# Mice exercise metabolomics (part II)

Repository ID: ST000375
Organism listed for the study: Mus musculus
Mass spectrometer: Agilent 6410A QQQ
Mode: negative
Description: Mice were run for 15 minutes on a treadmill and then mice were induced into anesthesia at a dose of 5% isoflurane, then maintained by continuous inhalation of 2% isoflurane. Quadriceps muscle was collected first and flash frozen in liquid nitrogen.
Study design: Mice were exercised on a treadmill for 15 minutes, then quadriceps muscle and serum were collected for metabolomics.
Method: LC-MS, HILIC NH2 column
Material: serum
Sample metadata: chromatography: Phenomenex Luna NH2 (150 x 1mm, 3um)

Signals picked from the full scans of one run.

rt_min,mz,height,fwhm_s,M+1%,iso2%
15.42,134.976,1.1e3,19,-,-
15.42,432.256,1.1e3,13,-,-
15.42,416.273,9.9e2,29,-,-
15.44,155.952,1.7e3,32,-,-
15.44,330.988,1.5e3,10,-,-
15.45,403.200,1.6e3,19,-,-
15.45,445.273,1.0e3,6,-,-
15.45,253.022,9.8e2,11,-,-
15.45,487.283,9.7e2,19,-,-
15.45,176.901,9.2e2,15,-,-
15.45,274.887,8.5e2,15,-,-
15.47,141.022,1.5e3,24,-,-
15.47,351.188,1.5e3,15,-,-
15.47,438.970,1.0e3,11,-,-
15.47,607.383,9.4e2,24,-,-
15.47,407.278,9.0e2,14,-,-
15.47,277.135,7.4e2,9,-,-
15.49,193.060,1.8e3,24,-,-
15.49,375.179,1.6e3,13,-,-
15.49,389.189,1.3e3,12,-,-
15.49,473.281,9.9e2,6,-,-
15.49,489.278,8.6e2,5,-,-
15.49,132.941,7.8e2,36,-,-
15.49,211.071,7.4e2,25,-,-
15.52,405.207,9.3e2,7,-,-
15.54,258.927,1.9e3,19,-,-
15.54,447.278,1.6e3,114,-,-
15.54,249.037,1.5e3,13,-,-
15.54,347.150,1.3e3,9,-,-
15.54,196.909,1.2e3,47,-,-
15.54,306.081,1.0e3,11,-,-
15.54,432.266,8.8e2,9,-,-
15.54,318.154,8.2e2,31,-,-
15.54,411.200,7.6e2,8,-,-
15.55,388.978,9.5e2,15,-,-
15.55,199.177,7.7e2,12,-,-
15.57,233.053,1.8e3,8,-,-
15.57,301.168,1.6e3,10,-,-
15.57,389.192,1.1e3,5,-,-
15.57,388.972,9.1e2,10,-,-
